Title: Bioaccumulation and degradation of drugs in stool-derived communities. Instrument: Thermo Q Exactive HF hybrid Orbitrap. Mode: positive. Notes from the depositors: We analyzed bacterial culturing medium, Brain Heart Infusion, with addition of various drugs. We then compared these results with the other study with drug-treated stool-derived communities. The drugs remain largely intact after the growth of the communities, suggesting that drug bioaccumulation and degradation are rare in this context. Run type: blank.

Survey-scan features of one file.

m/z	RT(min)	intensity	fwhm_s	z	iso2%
165.0910	2.19	3.1e4	3	-	-
215.9799	2.20	9.1e4	19	-	-
335.8189	2.20	4.8e4	5	-	-
155.1067	2.20	4.4e4	7	-	-
198.1339	2.20	4.3e4	23	-	-
131.0898	2.20	4.3e4	7	-	-
227.1390	2.20	3.5e4	7	-	-
234.1490	2.20	3.3e4	5	-	-
130.0652	2.20	3.2e4	4	-	-
170.9610	2.20	9.4e4	10	-	-
196.1205	2.20	8.1e4	7	-	-
312.8539	2.20	5.2e4	8	-	-
221.1533	2.20	5.1e4	2	-	-
432.2379	2.20	3.9e4	7	-	-
183.1017	2.20	3.8e4	6	-	-
73.0653	2.20	3.4e4	8	-	-
253.1799	2.20	3.2e4	2	-	-
214.1018	2.21	1.8e5	8	-	-
129.0408	2.21	1.5e5	2	-	-
133.9271	2.21	5.1e4	28	-	-
97.0652	2.21	5.1e4	9	-	-
341.8531	2.21	5.0e4	3	-	-
175.1079	2.21	3.8e4	4	-	-
172.0968	2.21	3.7e4	8	-	-
179.1430	2.21	2.9e4	4	-	-
216.0951	2.22	1.4e5	28	-	-
196.1591	2.22	1.3e5	77	-	-
214.0740	2.22	8.8e4	9	-	-
194.0813	2.22	7.4e4	7	-	-
377.7829	2.22	6.4e4	2	-	-
235.1539	2.22	6.0e4	47	-	-
178.0355	2.22	5.4e4	25	-	-
79.9901	2.22	5.0e4	4	-	-
363.1720	2.22	4.7e4	24	-	-
108.0739	2.22	4.4e4	10	-	-
331.8950	2.22	4.4e4	2	-	-
85.0400	2.22	4.3e4	2	-	-
236.0732	2.22	4.0e4	8	-	-
663.4532	2.22	4.0e4	12	-	-
433.3309	2.22	3.5e4	4	-	-
154.0975	2.22	3.4e4	9	-	-
180.1019	2.22	6.9e5	2	1	-
184.9330	2.22	3.4e5	4	-	-
312.8028	2.22	9.3e4	2	-	-
438.6760	2.22	7.5e4	2	-	-
196.9100	2.22	6.2e4	2	-	-
324.7797	2.22	5.9e4	2	-	-
183.1493	2.22	5.7e4	3	-	-
363.8094	2.22	5.6e4	2	-	-
206.8206	2.22	5.4e4	2	-	-
213.1598	2.22	5.2e4	12	-	-
440.6737	2.22	4.9e4	3	-	-
367.8037	2.22	4.9e4	2	-	-
244.1906	2.22	4.5e4	3	-	-
225.9596	2.22	4.5e4	2	-	-
112.0396	2.22	3.7e4	7	-	-
142.0500	2.22	3.5e4	3	-	-
130.0976	2.22	3.3e4	5	-	-
159.1128	2.22	3.2e4	4	-	-
186.9300	2.23	2.1e5	4	-	-
353.8294	2.23	2.0e5	3	-	-
189.8883	2.23	1.4e5	4	-	-
351.8326	2.23	1.4e5	3	-	-
355.8269	2.23	9.6e4	3	-	-
191.8854	2.23	8.9e4	4	-	-
263.0245	2.23	8.8e4	4	-	-
80.9483	2.23	8.5e4	5	-	-
214.1095	2.23	8.2e4	3	-	-
360.8294	2.23	7.9e4	5	-	-
362.8265	2.23	7.5e4	4	-	-
365.8064	2.23	6.7e4	2	-	-
452.6495	2.23	6.5e4	2	-	-
358.7851	2.23	6.4e4	4	-	-
372.7595	2.23	6.0e4	2	-	-
230.9151	2.23	5.7e4	3	-	-
270.9334	2.23	5.6e4	5	-	-
240.1229	2.23	5.4e4	4	-	-
212.0917	2.23	5.2e4	2	-	-
385.2451	2.23	4.9e4	8	-	-
213.2147	2.23	4.8e4	27	-	-
197.1675	2.23	4.7e4	5	-	-
188.9272	2.23	4.6e4	2	-	-
436.6788	2.23	4.4e4	2	-	-
357.8249	2.23	3.5e4	2	-	-
249.0088	2.23	3.4e4	3	-	-
167.1066	2.23	3.3e4	4	-	-
310.8059	2.24	7.2e4	3	-	-
314.8005	2.24	6.1e4	2	-	-
149.9404	2.24	5.0e4	5	-	-
96.9221	2.24	4.4e4	3	-	-
60.0648	2.25	8.3e5	2	-	-
199.1048	2.25	5.1e5	2	-	-
139.0727	2.25	1.1e5	2	-	-
229.9067	2.25	9.6e4	5	-	-
300.8266	2.25	7.6e4	5	-	-
251.8887	2.25	6.5e4	6	-	-
165.1022	2.25	5.2e4	7	-	-
191.1278	2.25	4.8e4	10	-	-
206.1176	2.25	4.3e4	2	-	-
89.0350	2.25	3.6e4	2	-	-
231.9037	2.25	2.9e4	2	-	-
308.8579	2.25	2.9e5	2	-	-
150.1125	2.25	1.6e5	7	-	-
310.8550	2.25	1.5e5	3	-	-
298.8294	2.25	8.6e4	2	-	-
196.2190	2.25	7.8e4	21	-	-
176.9529	2.25	6.2e4	6	-	-
277.8603	2.25	6.0e4	2	-	-
566.5700	2.25	4.9e4	5	-	-
306.8628	2.25	4.8e4	2	-	-
322.8832	2.25	4.6e4	3	-	-
198.2360	2.25	3.6e4	14	-	-
206.0668	2.25	3.6e4	12	-	-
145.9856	2.25	3.1e4	3	-	-
318.8867	2.26	3.5e5	3	-	-
131.9299	2.26	1.8e5	13	-	-
191.9622	2.26	1.1e5	2	-	-
100.0872	2.26	6.6e4	4	-	-
295.8712	2.26	5.6e4	2	-	-
335.8187	2.26	5.3e4	2	-	-
228.1343	2.26	4.9e4	5	-	-
201.1347	2.26	4.7e4	2	-	-
145.1078	2.26	3.9e4	8	-	-
131.0817	2.26	3.5e4	7	-	-
108.0811	2.26	3.4e4	2	-	-
240.2070	2.26	3.0e4	2	-	-
254.1612	2.27	5.4e5	2	1	-
320.8842	2.27	1.4e5	3	-	-
214.0351	2.27	1.1e5	6	-	-
345.8476	2.27	8.9e4	10	-	-
208.1275	2.27	5.6e4	7	-	-
145.1701	2.27	4.1e4	4	-	-
123.0806	2.27	3.9e4	9	-	-
142.9591	2.27	3.7e4	2	-	-
152.0818	2.27	3.2e4	3	-	-
151.1116	2.27	2.7e4	3	-	-
199.9754	2.27	1.4e5	11	-	-
132.0754	2.27	6.0e4	5	-	-
157.0972	2.27	5.2e4	20	-	-
150.0267	2.27	3.7e4	8	-	-
103.9560	2.27	3.6e4	2	-	-
213.1598	2.28	4.7e4	6	-	-
212.1030	2.28	4.3e4	13	-	-
188.1071	2.28	3.5e4	5	-	-
211.1078	2.28	2.9e4	4	-	-
300.0246	2.29	5.6e5	3	1	32
451.0047	2.29	2.5e5	2	-	-
332.0354	2.29	2.5e5	2	-	-
305.0745	2.29	2.2e5	2	-	-
509.1464	2.29	1.4e5	2	-	-
309.0469	2.29	1.2e5	2	-	-
254.0926	2.29	1.2e5	2	-	-
440.9758	2.29	9.3e4	3	-	-
159.1209	2.29	6.6e4	17	-	-
135.0966	2.29	2.7e5	2	-	-
473.1692	2.29	2.0e5	2	-	-
150.0853	2.29	1.7e5	2	-	-
322.0067	2.29	1.7e5	3	-	-
248.0845	2.29	1.4e5	2	-	-
205.0973	2.29	1.3e5	2	-	-
362.0250	2.29	1.2e5	2	-	-
164.1232	2.29	1.2e5	2	-	-
211.1260	2.29	1.0e5	2	-	-
148.1059	2.29	8.3e4	2	-	-
324.0040	2.29	7.5e4	2	-	-
163.1168	2.29	7.1e4	2	-	-
348.0094	2.29	6.4e4	2	-	-
188.0707	2.29	6.1e4	3	-	-
141.0910	2.29	4.3e4	3	-	-
328.0121	2.29	3.2e4	4	-	-
213.2077	2.30	1.0e5	5	-	-
280.1626	2.30	6.2e4	20	-	-
184.1333	2.30	4.6e4	13	-	-
227.1389	2.30	4.5e4	11	-	-
309.2273	2.30	4.3e4	13	-	-
442.9742	2.30	4.3e4	2	-	-
148.1123	2.30	4.0e4	8	-	-
168.1384	2.30	3.6e4	5	-	-
234.1490	2.30	2.7e4	4	-	-
213.1176	2.31	2.4e5	2	-	-
169.1054	2.31	2.4e5	2	-	-
129.1388	2.31	2.4e5	5	-	-
77.0395	2.31	1.2e5	3	-	-
98.5944	2.31	6.4e4	5	-	-
167.1180	2.31	3.7e4	6	-	-
287.8889	2.31	2.3e5	12	-	-
305.8994	2.31	1.3e5	11	-	-
295.8707	2.31	5.5e4	7	-	-
319.8885	2.31	3.4e4	8	-	-
420.3330	2.31	3.3e4	2	-	-
165.1372	2.31	3.2e4	4	-	-
112.1123	2.32	1.1e5	5	-	-
89.1077	2.32	1.1e5	16	-	-
196.0970	2.32	8.4e4	2	-	-
426.7247	2.32	7.2e4	7	-	-
118.0809	2.32	6.9e4	8	-	-
314.8498	2.32	6.0e4	10	-	-
196.1837	2.32	5.2e4	16	-	-
251.8889	2.32	4.6e4	5	-	-
137.0001	2.32	3.9e4	5	-	-
322.8834	2.32	3.3e4	2	-	-
142.9591	2.32	3.2e4	3	-	-
302.9160	2.33	6.3e4	5	-	-
137.0706	2.33	6.0e4	21	-	-
263.0247	2.33	5.7e4	5	-	-
118.0924	2.33	5.4e4	5	-	-
117.0912	2.33	5.0e4	16	-	-
327.9188	2.33	4.9e4	10	-	-
159.1492	2.33	4.8e4	3	-	-
372.9784	2.33	4.4e4	4	-	-
140.0820	2.33	4.1e4	5	-	-
189.8884	2.33	3.9e4	3	-	-
347.8453	2.33	3.3e4	6	-	-
226.1549	2.34	1.1e5	3	-	-
170.0273	2.34	3.4e4	3	-	-
390.7044	2.34	1.7e5	7	2	-
223.1078	2.34	9.1e4	4	-	-
128.0820	2.34	6.5e4	23	-	-
293.1190	2.34	3.9e4	4	-	-
80.9483	2.34	3.4e4	3	-	-
337.8162	2.34	3.0e4	2	-	-
160.0968	2.34	2.6e4	4	-	-
227.0863	2.35	6.9e5	2	-	-
205.1044	2.35	2.5e5	2	-	-
243.0602	2.35	1.5e5	2	-	-
128.0568	2.35	1.4e5	3	-	-
77.0395	2.35	1.2e5	8	-	-
131.0898	2.35	3.7e4	10	-	-
118.0687	2.35	3.4e4	4	-	-
145.0971	2.35	2.7e4	2	-	-
125.0711	2.36	9.0e5	15	-	-
203.2231	2.36	8.5e5	5	1	-
106.0866	2.36	2.3e5	15	-	-
229.1547	2.36	1.7e5	5	-	-
426.2228	2.36	1.2e5	5	-	-
154.0611	2.36	6.7e4	9	-	-
176.9527	2.36	5.8e4	5	-	-
277.8602	2.36	5.5e4	7	-	-
142.9965	2.36	3.9e4	5	-	-
208.1275	2.36	3.4e4	3	-	-
226.1803	2.36	2.5e4	4	-	-
198.1767	2.36	1.4e5	7	-	-
118.1096	2.36	6.3e4	15	-	-
184.9331	2.36	4.3e4	4	-	-
196.1217	2.36	4.3e4	3	-	-
132.0758	2.36	4.1e4	5	-	-
354.9319	2.36	3.9e4	8	-	-
193.1084	2.36	3.5e4	2	-	-
310.2223	2.36	3.2e4	3	-	-
234.9565	2.37	2.0e5	8	-	-
316.8913	2.37	5.8e4	6	-	-
313.9286	2.37	4.7e4	6	-	-
167.1544	2.37	4.6e4	13	-	-
193.9592	2.37	4.4e4	4	-	-
215.1180	2.37	4.2e4	8	-	-
185.9890	2.37	3.8e4	6	-	-
251.1278	2.37	3.4e4	4	-	-
142.0499	2.37	3.0e4	5	-	-
206.1356	2.38	3.8e5	2	-	-
208.1394	2.38	8.1e4	2	-	-
326.9202	2.38	6.5e4	10	-	-
197.1675	2.38	5.5e4	10	-	-
229.9067	2.38	5.3e4	6	-	-
185.1648	2.38	4.9e4	18	-	-
173.9600	2.38	4.2e4	5	-	-
335.8189	2.38	3.8e4	6	-	-
328.9155	2.39	4.3e5	11	1	20
242.1185	2.39	2.6e5	2	-	-
132.0961	2.39	1.3e5	15	-	-
89.0349	2.39	1.2e5	5	-	-
132.1079	2.39	1.1e5	15	-	-
132.0740	2.39	9.1e4	29	-	-
85.0289	2.39	8.5e4	2	-	-
174.9570	2.39	7.8e4	10	-	-
160.9645	2.39	6.5e4	5	-	-
156.1020	2.39	5.2e4	14	-	-
132.1313	2.39	4.7e4	5	-	-
132.0926	2.39	4.6e4	15	-	-
132.1106	2.39	4.3e4	8	-	-
199.1442	2.39	4.0e4	16	-	-
372.8406	2.39	3.9e4	5	-	-
181.1335	2.39	3.8e4	10	-	-
147.0554	2.39	3.7e4	2	-	-
95.0859	2.39	3.5e4	7	-	-
169.0609	2.39	3.4e4	4	-	-
153.1022	2.39	3.1e4	3	-	-
317.8898	2.39	2.9e4	4	-	-
276.8966	2.39	2.9e4	4	-	-
214.1444	2.39	8.8e4	12	-	-
193.9302	2.39	8.1e4	8	-	-
151.0617	2.39	5.5e4	10	-	-
201.9759	2.39	5.2e4	5	-	-
368.8598	2.39	4.7e4	5	-	-
285.8937	2.39	4.2e4	5	-	-
171.9595	2.39	3.8e4	7	-	-
213.1598	2.39	3.7e4	2	-	-
150.0267	2.39	3.4e4	5	-	-
201.9910	2.40	1.7e5	8	-	-
355.8762	2.40	1.0e5	11	-	-
112.0508	2.40	8.5e4	20	-	-
195.9936	2.40	7.5e4	12	-	-
282.9105	2.40	6.7e4	10	-	-
176.1394	2.40	6.1e4	5	-	-
115.0505	2.40	5.5e4	16	-	-
171.1127	2.40	4.1e4	2	-	-
236.9569	2.40	4.1e4	11	-	-
209.1024	2.40	3.5e4	4	-	-
396.9029	2.40	3.4e4	3	-	-
140.1070	2.40	3.3e4	6	-	-
538.5391	2.40	3.2e4	3	-	-
214.1011	2.41	1.7e5	7	-	-
119.0837	2.41	6.0e4	19	-	-
306.9157	2.41	5.4e4	7	-	-
205.0972	2.41	3.4e4	3	-	-
119.1118	2.41	9.2e4	2	-	-
299.9126	2.41	5.8e4	10	-	-
228.1455	2.41	4.7e4	3	-	-
132.1114	2.41	4.0e4	2	-	-
139.0502	2.42	9.8e4	17	-	-
332.8929	2.42	7.7e4	11	-	-
104.0532	2.42	5.0e4	30	-	-
210.1965	2.42	4.8e4	11	-	-
304.9160	2.42	4.5e4	7	-	-
388.3420	2.42	4.2e4	2	-	-
271.1373	2.43	1.0e5	2	-	-
118.0917	2.43	9.2e4	5	-	-
117.1025	2.43	6.0e4	31	-	-
188.9786	2.43	5.2e4	7	-	-
414.8407	2.43	4.3e4	4	-	-
398.9847	2.43	1.8e5	2	-	-
214.0740	2.43	7.4e4	3	-	-
196.1529	2.43	4.9e4	17	-	-
217.1547	2.43	4.6e4	7	-	-
108.0739	2.43	3.7e4	2	-	-
258.0335	2.44	6.7e5	3	1	28
253.0544	2.44	5.2e5	3	-	-
140.0757	2.44	5.1e5	2	-	-
369.1293	2.44	4.2e5	2	-	-
153.0772	2.44	3.4e5	2	-	-
107.0866	2.44	3.2e5	2	-	-
248.0046	2.44	3.1e5	3	-	-
156.0768	2.44	1.9e5	6	-	-
66.0426	2.44	1.6e5	2	-	-
269.9864	2.44	1.6e5	2	-	-
368.1219	2.44	1.2e5	2	-	-
331.9868	2.44	9.3e4	2	-	-
154.0834	2.44	7.9e4	2	-	-
262.0293	2.44	7.9e4	2	-	-
156.0961	2.44	7.1e4	2	-	-
214.0700	2.44	6.7e4	11	-	-
136.0506	2.44	5.6e4	2	-	-
218.0464	2.44	4.9e4	2	-	-
151.0867	2.44	4.8e4	17	-	-
146.1177	2.44	3.4e4	11	-	-
175.1190	2.45	4.2e5	4	-	-
280.0153	2.45	3.8e5	3	-	-
202.0725	2.45	2.2e5	2	-	-
111.0970	2.45	2.1e5	2	-	-
257.0259	2.45	1.8e5	2	-	-
159.0981	2.45	1.7e5	2	-	-
60.0752	2.45	1.6e5	2	-	-
391.1108	2.45	1.4e5	2	-	-
114.0991	2.45	1.3e5	2	-	-
152.0708	2.45	1.1e5	2	-	-
94.0706	2.45	8.6e4	2	-	-
393.1109	2.45	8.4e4	2	-	-
174.1125	2.45	5.7e4	38	-	-
174.0874	2.45	5.1e4	10	-	-
213.1233	2.45	5.1e4	15	-	-
134.1176	2.45	4.8e4	10	-	-
158.9853	2.45	4.5e4	6	-	-
87.0557	2.45	3.4e4	5	-	-
185.9833	2.45	3.2e4	4	-	-
310.0047	2.45	1.2e5	2	-	-
250.0016	2.45	9.0e4	2	-	-
400.9852	2.45	6.1e4	2	-	-
252.0481	2.45	5.9e4	2	-	-
295.9892	2.45	5.5e4	2	-	-
294.1547	2.45	3.8e4	3	-	-
180.1019	2.45	2.9e4	3	-	-
89.0349	2.46	1.5e5	2	-	-
76.0762	2.46	3.9e4	18	-	-
209.0922	2.46	3.6e4	10	-	-
137.1074	2.46	3.5e4	10	-	-
197.1674	2.46	3.3e4	5	-	-
158.9611	2.46	2.8e4	3	-	-
88.1125	2.47	8.3e5	2	-	-
132.0967	2.47	1.1e5	13	-	-
138.0550	2.47	8.4e4	9	-	-
186.9563	2.47	5.7e4	6	-	-
511.8378	2.47	4.1e4	5	-	-
177.1486	2.47	3.6e4	11	-	-
123.0807	2.47	2.9e4	5	-	-
236.9387	2.47	1.9e5	9	-	-
92.0710	2.47	1.3e5	10	-	-
355.8764	2.47	1.3e5	3	-	-
160.9856	2.47	1.2e5	8	-	-
77.0393	2.47	9.8e4	2	-	-
277.9653	2.47	8.5e4	9	-	-
145.0972	2.47	8.2e4	10	-	-
